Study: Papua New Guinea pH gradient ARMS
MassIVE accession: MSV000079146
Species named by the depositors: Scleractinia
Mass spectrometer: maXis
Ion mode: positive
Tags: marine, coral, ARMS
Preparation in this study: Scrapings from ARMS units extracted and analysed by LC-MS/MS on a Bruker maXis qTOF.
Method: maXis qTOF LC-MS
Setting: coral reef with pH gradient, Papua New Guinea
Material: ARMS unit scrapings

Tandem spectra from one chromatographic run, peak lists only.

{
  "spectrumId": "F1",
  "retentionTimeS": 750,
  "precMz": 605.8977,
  "mass": [200.951, 265.962, 226.952, 158.964, 197.970, 385.186, 294.933, 307.950, 357.941, 129.987, 221.974, 287.942, 535.399, 198.991, 227.959, 268.966, 235.127, 137.128, 369.219, 362.906, 468.958, 547.276],
  "int": [100, 67, 65, 23, 22, 19, 17, 16, 14, 14, 14, 13, 13, 13, 13, 13, 12, 12, 12, 12, 12, 12]
}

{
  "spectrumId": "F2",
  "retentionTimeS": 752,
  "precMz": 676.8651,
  "mass": [336.925, 200.951, 362.928, 265.959, 197.978, 472.901, 242.923, 226.949, 401.934, 158.959, 609.411, 266.964, 404.915, 430.929, 294.946, 217.100, 270.976, 432.924, 444.852, 634.875, 378.896, 402.947],
  "int": [100, 51, 48, 41, 33, 32, 31, 28, 25, 22, 22, 22, 21, 20, 20, 18, 18, 17, 17, 17, 16, 16]
}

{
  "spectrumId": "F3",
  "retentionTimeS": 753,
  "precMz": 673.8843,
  "mass": [265.962, 226.949, 362.929, 158.964, 378.903, 430.898, 336.926, 200.950, 404.907, 242.920, 129.984, 393.288, 201.965, 266.972, 310.903, 515.876, 535.851, 651.856, 333.954, 476.200, 671.932, 227.962],
  "int": [100, 60, 41, 29, 25, 23, 21, 21, 20, 19, 18, 14, 13, 13, 13, 13, 12, 12, 12, 12, 11, 11]
}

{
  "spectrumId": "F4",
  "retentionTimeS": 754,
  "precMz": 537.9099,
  "mass": [200.950, 158.964, 265.960, 129.986, 197.971, 226.953, 365.192, 174.939, 282.277, 368.909, 435.229, 283.287, 239.948, 298.905, 536.330, 270.319, 535.332, 185.049, 267.050, 338.128, 256.291, 367.825],
  "int": [100, 44, 35, 33, 20, 17, 15, 14, 13, 13, 12, 12, 10, 10, 10, 10, 10, 10, 10, 10, 9, 9]
}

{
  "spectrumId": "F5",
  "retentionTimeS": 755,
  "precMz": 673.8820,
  "mass": [265.960, 226.951, 200.946, 336.930, 227.953, 359.211, 362.931, 106.950, 266.956, 498.900, 138.057, 175.031, 294.947, 465.864, 197.972, 404.913, 401.943, 650.850, 379.903, 268.967, 373.945, 305.173],
  "int": [100, 74, 58, 41, 31, 21, 19, 18, 16, 16, 15, 15, 15, 15, 15, 15, 15, 15, 14, 14, 14, 14]
}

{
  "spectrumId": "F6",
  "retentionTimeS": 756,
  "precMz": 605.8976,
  "mass": [226.949, 200.951, 265.960, 362.926, 129.987, 197.972, 536.311, 294.950, 336.929, 243.137, 242.046, 147.997, 245.208, 603.413, 435.881, 498.326, 361.171, 268.932, 235.136, 230.916, 401.933, 602.547],
  "int": [100, 73, 53, 34, 26, 25, 19, 19, 18, 18, 18, 16, 16, 16, 16, 16, 16, 15, 14, 14, 14, 14]
}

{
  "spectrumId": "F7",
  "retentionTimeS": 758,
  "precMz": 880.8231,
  "mass": [226.953, 430.908, 401.930, 540.885, 673.893, 469.929, 265.961, 568.883, 741.893, 158.965, 218.106, 498.881, 378.907, 606.905, 362.923, 605.899, 242.925, 781.969, 878.690, 573.153, 786.830, 472.852],
  "int": [100, 50, 44, 42, 40, 36, 35, 35, 35, 29, 28, 27, 27, 27, 26, 25, 24, 24, 24, 23, 23, 22]
}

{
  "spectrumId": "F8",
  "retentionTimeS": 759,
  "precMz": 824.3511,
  "mass": [226.950, 227.957, 430.916, 537.907, 540.881, 566.892, 605.902, 809.907, 567.886, 498.961, 673.872, 158.962, 472.909, 566.981, 609.155, 480.932, 524.946, 434.208, 465.245, 624.855, 635.005, 702.877],
  "int": [100, 34, 31, 23, 22, 22, 22, 20, 19, 19, 19, 18, 18, 18, 17, 17, 17, 16, 16, 15, 14, 14]
}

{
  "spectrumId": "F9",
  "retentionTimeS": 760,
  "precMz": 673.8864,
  "mass": [226.949, 265.958, 200.949, 430.905, 336.925, 242.922, 362.932, 294.934, 227.949, 266.010, 437.261, 364.938, 429.319, 207.155, 197.970, 640.825, 366.880, 512.824, 158.961, 524.855, 266.328, 268.949],
  "int": [100, 60, 39, 26, 24, 18, 18, 18, 17, 17, 16, 15, 15, 14, 13, 13, 13, 13, 12, 12, 12, 12]
}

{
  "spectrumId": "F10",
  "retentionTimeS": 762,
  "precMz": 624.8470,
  "mass": [226.948, 216.924, 158.963, 336.919, 323.107, 420.915, 284.908, 200.951, 230.934, 275.110, 90.978, 366.903, 217.120, 162.941, 430.904, 542.865, 208.937, 302.224, 354.904, 218.914, 237.105, 472.917],
  "int": [100, 37, 20, 17, 12, 11, 11, 9, 9, 9, 9, 9, 8, 8, 8, 8, 8, 8, 8, 8, 8, 8]
}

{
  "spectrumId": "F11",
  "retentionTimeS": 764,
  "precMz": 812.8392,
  "mass": [540.889, 226.948, 150.121, 265.959, 362.923, 401.940, 472.894, 537.916, 566.894, 608.877, 336.926, 498.903, 242.928, 676.857, 538.926, 469.922, 634.872, 771.816, 789.918, 802.795, 507.819, 263.118],
  "int": [100, 52, 34, 34, 34, 31, 28, 27, 25, 23, 21, 20, 20, 19, 18, 17, 17, 16, 16, 16, 16, 15]
}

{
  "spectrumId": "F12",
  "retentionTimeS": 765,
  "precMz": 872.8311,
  "mass": [226.951, 430.916, 770.858, 362.924, 702.872, 566.894, 498.900, 838.847, 158.961, 634.865, 704.847, 635.859, 634.904, 666.856, 673.925, 430.980, 792.817, 244.921, 469.927, 228.952, 558.847, 376.039],
  "int": [100, 61, 42, 42, 38, 36, 32, 30, 24, 18, 17, 16, 16, 16, 15, 14, 14, 14, 14, 14, 14, 13]
}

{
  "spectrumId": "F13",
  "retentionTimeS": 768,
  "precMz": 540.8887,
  "mass": [200.952, 226.955, 282.284, 243.935, 365.127, 198.956, 129.986, 135.005, 201.960, 270.986, 275.083, 268.010, 266.981, 282.320, 301.142, 130.987, 341.179, 433.185, 198.984, 254.249, 158.968, 265.962],
  "int": [100, 25, 19, 16, 16, 15, 14, 14, 14, 14, 14, 14, 13, 13, 13, 12, 12, 12, 12, 12, 11, 11]
}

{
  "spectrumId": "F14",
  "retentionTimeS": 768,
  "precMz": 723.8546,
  "mass": [226.951, 430.915, 265.973, 362.922, 608.874, 227.957, 158.965, 431.922, 566.892, 216.920, 323.186, 472.892, 266.952, 721.617, 270.973, 469.934, 655.246, 327.897, 447.912, 540.904, 567.896, 612.659],
  "int": [100, 50, 35, 25, 25, 23, 18, 14, 14, 13, 12, 12, 12, 12, 11, 11, 11, 11, 11, 10, 10, 10]
}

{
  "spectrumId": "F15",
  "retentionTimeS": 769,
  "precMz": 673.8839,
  "mass": [226.953, 200.950, 265.962, 336.933, 158.963, 362.933, 420.889, 129.989, 378.903, 333.950, 404.915, 159.969, 471.422, 341.360, 375.926, 635.885, 269.004, 364.922, 504.240, 227.961, 438.870, 268.954],
  "int": [100, 73, 62, 43, 40, 26, 25, 22, 21, 19, 19, 18, 17, 17, 17, 17, 16, 16, 16, 16, 16, 15]
}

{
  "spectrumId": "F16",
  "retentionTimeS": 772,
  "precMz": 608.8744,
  "mass": [200.953, 226.951, 158.962, 362.921, 336.927, 243.937, 265.962, 243.957, 514.886, 48.904, 333.943, 136.010, 197.969, 201.951, 250.096, 272.978, 270.977, 268.939, 230.927, 219.923, 311.929, 384.311],
  "int": [100, 82, 45, 25, 20, 19, 15, 13, 13, 12, 12, 12, 12, 12, 12, 12, 11, 11, 11, 11, 11, 11]
}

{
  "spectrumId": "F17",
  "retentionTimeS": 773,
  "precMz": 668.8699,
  "mass": [226.951, 430.914, 362.928, 158.967, 634.871, 566.904, 294.936, 568.888, 498.902, 226.829, 634.989, 591.314, 499.887, 567.013, 351.228, 448.914, 228.957, 378.263, 495.207, 601.169, 326.895, 433.921],
  "int": [100, 75, 48, 41, 24, 21, 20, 18, 16, 10, 9, 9, 9, 8, 8, 8, 7, 7, 7, 7, 7, 7]
}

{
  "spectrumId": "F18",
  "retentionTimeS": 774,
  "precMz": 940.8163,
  "mass": [226.950, 498.910, 362.923, 227.957, 430.922, 873.347, 804.840, 741.871, 363.936, 718.825, 586.976, 703.862, 760.833, 378.902, 493.163, 452.235, 469.922, 285.134, 671.982, 158.965, 566.895, 806.818],
  "int": [100, 29, 19, 16, 13, 11, 11, 10, 10, 10, 9, 9, 9, 9, 9, 8, 8, 8, 8, 8, 8, 8]
}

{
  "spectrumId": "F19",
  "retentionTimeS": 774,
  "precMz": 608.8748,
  "mass": [200.952, 265.960, 336.927, 404.914, 226.950, 430.900, 362.927, 472.906, 378.909, 379.916, 270.974, 430.926, 605.417, 198.964, 515.892, 227.961, 469.939, 401.938, 158.966, 446.890, 250.152, 417.195],
  "int": [100, 66, 59, 57, 49, 46, 37, 27, 24, 24, 24, 21, 21, 21, 21, 20, 19, 19, 18, 17, 17, 17]
}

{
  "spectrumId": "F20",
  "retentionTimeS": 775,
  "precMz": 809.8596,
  "mass": [226.954, 294.939, 404.914, 469.926, 265.960, 336.931, 362.925, 200.952, 150.127, 401.939, 158.964, 498.907, 430.917, 465.200, 540.873, 338.997, 242.923, 402.946, 270.974, 443.909, 600.836, 228.955],
  "int": [100, 62, 48, 48, 47, 47, 37, 34, 31, 30, 27, 23, 20, 20, 19, 18, 18, 18, 17, 16, 16, 16]
}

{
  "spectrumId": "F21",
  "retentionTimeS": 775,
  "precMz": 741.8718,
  "mass": [200.952, 265.962, 226.951, 404.915, 336.928, 294.935, 333.950, 158.958, 469.923, 266.968, 242.925, 362.922, 484.922, 677.480, 658.899, 431.929, 453.246, 381.288, 462.859, 499.914, 402.940, 129.985],
  "int": [100, 59, 42, 40, 26, 23, 19, 19, 18, 18, 16, 16, 16, 16, 15, 14, 14, 14, 14, 13, 13, 13]
}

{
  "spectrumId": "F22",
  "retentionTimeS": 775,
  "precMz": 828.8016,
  "mass": [226.950, 430.912, 401.939, 352.904, 362.925, 488.873, 158.963, 422.879, 587.553, 281.940, 336.927, 677.853, 363.924, 200.959, 447.893, 498.898, 409.156, 404.888, 242.915, 464.921, 489.896, 676.869],
  "int": [100, 99, 32, 27, 27, 26, 24, 23, 23, 21, 21, 20, 20, 18, 18, 18, 18, 17, 17, 17, 17, 17]
}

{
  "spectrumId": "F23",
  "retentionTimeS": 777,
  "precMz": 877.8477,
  "mass": [226.951, 472.905, 336.926, 469.929, 537.918, 430.922, 404.915, 540.902, 362.927, 401.937, 702.881, 770.850, 265.961, 200.951, 610.871, 837.088, 634.873, 158.957, 431.920, 438.961, 498.905, 294.940],
  "int": [100, 96, 63, 53, 43, 42, 37, 37, 28, 27, 26, 24, 24, 21, 21, 21, 19, 18, 18, 17, 17, 17]
}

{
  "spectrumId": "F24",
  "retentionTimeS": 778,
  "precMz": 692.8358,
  "mass": [226.965, 216.934, 158.973, 404.933, 362.947, 354.905, 294.948, 502.907, 434.931, 286.919, 284.930, 480.882, 169.082, 218.932, 335.248, 129.995, 338.272, 430.933, 336.947, 420.902, 227.960, 472.923],
  "int": [100, 32, 28, 24, 23, 20, 19, 17, 14, 13, 13, 13, 12, 12, 12, 11, 11, 11, 11, 11, 10, 10]
}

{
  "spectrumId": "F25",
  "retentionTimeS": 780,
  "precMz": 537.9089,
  "mass": [200.981, 130.006, 226.983, 198.000, 131.009, 227.016, 242.968, 282.315, 159.991, 184.233, 195.125, 336.982, 388.381, 158.988, 271.023, 276.989, 217.137, 408.152, 405.194, 388.942, 131.947, 443.985],
  "int": [100, 68, 49, 19, 18, 15, 14, 14, 14, 14, 13, 13, 13, 12, 12, 11, 11, 11, 10, 10, 9, 8]
}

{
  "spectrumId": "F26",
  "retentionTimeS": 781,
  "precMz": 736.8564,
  "mass": [226.972, 362.960, 498.949, 430.955, 158.982, 566.943, 702.932, 634.938, 363.957, 294.963, 464.970, 703.939, 697.921, 234.281, 465.253, 570.936, 669.251, 431.965, 201.981, 499.943, 169.130, 703.273],
  "int": [100, 49, 39, 37, 33, 23, 21, 11, 11, 11, 9, 9, 9, 8, 7, 7, 7, 7, 7, 7, 7, 6]
}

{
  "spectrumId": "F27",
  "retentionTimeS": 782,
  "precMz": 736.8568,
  "mass": [226.951, 362.931, 158.964, 566.894, 430.914, 702.861, 498.907, 634.891, 567.900, 463.890, 294.934, 703.880, 227.953, 363.932, 363.171, 465.218, 635.881, 532.980, 431.920, 435.009, 569.843, 731.857],
  "int": [100, 82, 44, 35, 34, 30, 27, 26, 18, 15, 14, 12, 12, 11, 10, 10, 10, 9, 9, 9, 8, 8]
}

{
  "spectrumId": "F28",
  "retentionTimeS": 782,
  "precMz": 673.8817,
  "mass": [265.966, 226.952, 200.951, 336.935, 266.961, 430.912, 160.967, 472.922, 334.955, 299.876, 158.963, 362.921, 294.947, 637.878, 309.985, 268.945, 333.953, 370.876, 404.921, 447.894, 129.986, 641.446],
  "int": [100, 69, 42, 29, 20, 19, 16, 16, 14, 14, 14, 13, 13, 13, 12, 11, 11, 11, 11, 11, 11, 11]
}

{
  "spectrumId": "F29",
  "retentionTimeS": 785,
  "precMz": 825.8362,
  "mass": [226.950, 420.882, 430.920, 158.964, 227.949, 216.919, 352.905, 676.858, 540.888, 498.897, 608.884, 472.905, 362.933, 639.854, 437.111, 90.977, 469.930, 538.905, 129.988, 566.896, 807.034, 352.881],
  "int": [100, 31, 21, 21, 20, 19, 18, 18, 17, 17, 17, 15, 14, 14, 13, 13, 13, 12, 11, 11, 11, 11]
}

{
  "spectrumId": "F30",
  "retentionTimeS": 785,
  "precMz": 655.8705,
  "mass": [226.953, 566.892, 430.913, 540.898, 265.961, 336.917, 404.913, 608.891, 362.932, 472.948, 470.005, 228.956, 355.272, 268.969, 218.920, 470.927, 158.964, 475.097, 200.960, 498.895, 297.169, 364.944],
  "int": [100, 29, 28, 24, 22, 19, 18, 17, 17, 16, 15, 15, 13, 13, 12, 12, 12, 12, 11, 11, 11, 11]
}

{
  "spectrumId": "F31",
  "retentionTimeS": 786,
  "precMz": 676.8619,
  "mass": [200.953, 336.929, 226.951, 265.962, 158.963, 430.918, 362.930, 424.185, 637.199, 268.934, 380.908, 173.082, 401.938, 240.969, 403.050, 378.899, 267.967, 404.912, 472.926, 202.956, 363.929, 333.969],
  "int": [100, 88, 86, 72, 24, 21, 19, 17, 16, 16, 16, 15, 15, 14, 14, 14, 13, 13, 13, 13, 13, 12]
}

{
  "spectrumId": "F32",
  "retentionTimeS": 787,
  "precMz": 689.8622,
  "mass": [226.951, 336.929, 362.926, 216.924, 200.951, 472.897, 352.898, 158.966, 430.915, 404.917, 265.963, 687.539, 540.882, 266.967, 276.938, 401.936, 488.870, 404.966, 431.938, 129.993, 153.045, 227.948],
  "int": [100, 54, 40, 38, 31, 28, 26, 26, 25, 25, 20, 17, 17, 16, 15, 15, 14, 14, 14, 13, 13, 13]
}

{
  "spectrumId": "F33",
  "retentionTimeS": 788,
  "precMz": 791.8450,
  "mass": [226.952, 362.929, 430.927, 158.964, 498.897, 608.875, 676.855, 744.864, 227.957, 770.847, 566.887, 336.928, 785.682, 789.547, 404.917, 431.915, 500.910, 294.941, 338.998, 270.966, 432.910, 200.940],
  "int": [100, 48, 45, 44, 41, 41, 32, 26, 23, 23, 21, 17, 16, 15, 14, 14, 14, 14, 14, 13, 13, 13]
}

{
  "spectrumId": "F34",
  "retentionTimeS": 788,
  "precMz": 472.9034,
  "mass": [200.950, 226.949, 129.988, 402.195, 227.957, 277.249, 158.962, 470.328, 90.990, 202.950, 267.120, 198.950, 271.113, 174.948, 147.007, 216.928, 471.218, 464.279, 265.957, 336.928, 470.169, 469.526],
  "int": [100, 38, 32, 32, 27, 26, 25, 25, 25, 24, 23, 23, 23, 22, 22, 22, 21, 20, 19, 19, 12, 9]
}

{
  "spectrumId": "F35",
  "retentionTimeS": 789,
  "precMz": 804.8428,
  "mass": [226.951, 430.916, 362.926, 702.867, 566.893, 498.910, 770.867, 158.963, 499.893, 294.941, 634.876, 227.956, 363.929, 771.893, 704.877, 213.088, 336.923],
  "int": [100, 57, 32, 27, 22, 22, 18, 13, 10, 9, 9, 8, 8, 7, 4, 4, 4]
}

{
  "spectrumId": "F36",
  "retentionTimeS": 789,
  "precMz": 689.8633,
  "mass": [226.951, 336.925, 676.850, 540.893, 430.917, 227.957, 488.872, 362.924, 404.914, 608.877, 401.942, 158.963, 472.901, 556.857, 498.897, 431.921, 469.918, 566.930, 90.981, 301.027, 418.942, 473.930],
  "int": [100, 27, 26, 24, 23, 23, 20, 20, 19, 19, 18, 18, 17, 15, 14, 13, 12, 12, 12, 12, 12, 11]
}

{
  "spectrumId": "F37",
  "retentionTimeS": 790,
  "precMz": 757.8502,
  "mass": [226.951, 362.923, 608.883, 430.914, 472.901, 498.900, 294.940, 420.891, 420.936, 609.895, 566.890, 624.857, 545.433, 676.858, 262.886, 635.853, 158.961, 634.887, 419.333, 265.964, 434.900, 228.951],
  "int": [100, 43, 28, 27, 18, 14, 14, 14, 13, 12, 11, 11, 10, 10, 10, 10, 10, 10, 9, 9, 9, 9]
}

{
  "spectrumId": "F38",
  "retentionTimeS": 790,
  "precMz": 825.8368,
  "mass": [226.952, 158.967, 362.932, 430.919, 228.947, 540.897, 702.866, 566.897, 608.878, 294.941, 744.852, 770.850, 634.889, 498.918, 676.882, 754.102, 420.866, 489.894, 363.929, 702.829, 226.991, 556.874],
  "int": [100, 30, 21, 21, 19, 18, 18, 17, 15, 15, 14, 13, 12, 12, 11, 11, 11, 11, 10, 10, 10, 10]
}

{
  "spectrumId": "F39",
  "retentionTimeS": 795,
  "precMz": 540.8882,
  "mass": [200.951, 226.951, 242.922, 158.964, 106.949, 362.941, 176.935, 475.314, 174.990, 337.361, 446.921, 265.959, 268.940, 538.801, 310.931, 336.919, 160.966, 294.956, 90.975, 468.804, 243.941, 539.281],
  "int": [100, 43, 19, 18, 10, 8, 8, 8, 8, 7, 7, 7, 7, 7, 7, 7, 6, 6, 6, 6, 6, 6]
}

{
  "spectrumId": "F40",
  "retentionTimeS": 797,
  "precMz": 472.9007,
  "mass": [226.952, 200.952, 158.964, 239.124, 106.947, 129.990, 201.950, 130.983, 471.358, 201.001, 179.057, 378.196, 276.132, 292.888, 174.948, 362.937, 202.955, 310.920, 313.106, 306.925, 249.158, 340.270],
  "int": [100, 70, 63, 27, 24, 24, 24, 21, 21, 21, 20, 20, 19, 19, 18, 18, 17, 17, 17, 13, 12, 11]
}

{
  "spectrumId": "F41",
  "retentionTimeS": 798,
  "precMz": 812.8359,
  "mass": [226.951, 404.909, 540.886, 158.962, 472.900, 336.925, 566.889, 362.926, 650.871, 242.926, 430.909, 244.924, 175.954, 306.888, 583.885, 288.919, 582.880, 402.931, 514.883, 355.089, 406.972, 378.903],
  "int": [100, 65, 53, 36, 34, 32, 32, 29, 22, 21, 20, 19, 17, 17, 17, 16, 16, 15, 14, 13, 13, 13]
}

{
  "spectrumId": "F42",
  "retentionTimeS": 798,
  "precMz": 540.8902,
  "mass": [200.951, 158.963, 226.952, 265.900, 386.781, 395.487, 201.949, 285.055, 90.976, 133.979, 159.965, 174.951, 379.915, 240.235, 244.965, 249.138, 298.916, 129.985, 362.935, 179.120, 202.949, 176.170],
  "int": [100, 38, 37, 11, 10, 10, 10, 9, 8, 8, 8, 8, 8, 7, 7, 7, 7, 6, 6, 6, 6, 6]
}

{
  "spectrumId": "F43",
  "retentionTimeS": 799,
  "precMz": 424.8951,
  "mass": [220.933, 288.923, 238.941, 49.036, 350.891, 394.863, 238.911, 158.964, 84.082, 91.980, 163.934, 333.064, 232.926, 90.976, 365.204, 221.933, 264.290, 294.095, 341.353, 203.920, 308.884, 423.350],
  "int": [100, 23, 13, 13, 12, 11, 11, 10, 10, 10, 9, 9, 9, 9, 9, 7, 7, 7, 7, 7, 7, 5]
}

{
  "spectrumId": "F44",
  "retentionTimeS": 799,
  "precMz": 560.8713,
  "mass": [288.921, 220.933, 226.950, 158.962, 350.893, 290.923, 262.927, 289.924, 200.953, 90.986, 280.888, 216.921, 272.943, 292.918, 329.959, 238.951, 356.873, 204.956, 222.927, 434.885, 493.236, 530.837],
  "int": [100, 50, 26, 11, 11, 8, 7, 7, 7, 6, 6, 6, 6, 5, 5, 5, 5, 5, 5, 5, 5, 5]
}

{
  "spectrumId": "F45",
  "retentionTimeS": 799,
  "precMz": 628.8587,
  "mass": [288.921, 226.949, 356.910, 220.934, 158.962, 289.925, 354.887, 398.911, 486.870, 427.085, 291.163, 106.952, 265.959, 438.920, 486.795, 466.892, 256.878, 457.045, 492.892, 200.950, 330.903, 424.897],
  "int": [100, 17, 12, 11, 10, 9, 8, 7, 7, 7, 6, 6, 5, 5, 5, 5, 4, 4, 4, 4, 4, 4]
}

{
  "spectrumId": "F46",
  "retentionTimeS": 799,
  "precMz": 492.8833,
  "mass": [220.933, 288.923, 158.963, 226.974, 408.847, 304.905, 216.933, 238.944, 460.809, 226.947, 237.115, 414.892, 478.845, 428.843, 262.923, 292.901, 282.879, 230.043, 289.922, 334.806, 271.921, 221.939],
  "int": [100, 44, 12, 7, 7, 7, 7, 7, 6, 6, 6, 6, 6, 6, 6, 6, 5, 5, 5, 5, 5, 5]
}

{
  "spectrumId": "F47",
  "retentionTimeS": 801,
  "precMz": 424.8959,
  "mass": [220.932, 232.926, 288.921, 423.383, 322.869, 365.162, 221.951, 206.926, 222.936, 214.916, 152.951, 300.915, 354.891, 186.923, 90.977, 214.956, 158.960, 287.804, 324.175, 224.902, 238.951, 250.936],
  "int": [100, 34, 20, 20, 16, 16, 15, 14, 14, 14, 13, 13, 13, 12, 11, 11, 10, 10, 10, 10, 10, 9]
}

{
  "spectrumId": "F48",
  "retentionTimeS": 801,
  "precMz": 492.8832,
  "mass": [220.934, 288.924, 158.963, 224.937, 464.097, 351.898, 141.961, 412.843, 210.916, 350.892, 336.896, 342.881, 344.948, 288.970, 292.881, 314.848, 314.940, 370.881, 469.191, 462.854, 478.840, 214.925],
  "int": [100, 45, 37, 20, 12, 11, 11, 11, 9, 9, 9, 9, 9, 9, 9, 9, 8, 8, 8, 8, 8, 8]
}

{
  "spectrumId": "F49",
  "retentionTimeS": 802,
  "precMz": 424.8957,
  "mass": [220.934, 232.928, 214.915, 282.900, 224.931, 250.938, 90.977, 344.866, 283.911, 222.951, 359.065, 279.985, 288.920, 332.226, 221.934, 354.872, 188.913, 376.888, 423.195, 318.869, 186.928, 158.964],
  "int": [100, 54, 30, 28, 26, 23, 22, 21, 20, 20, 19, 19, 18, 18, 17, 17, 17, 16, 16, 16, 15, 15]
}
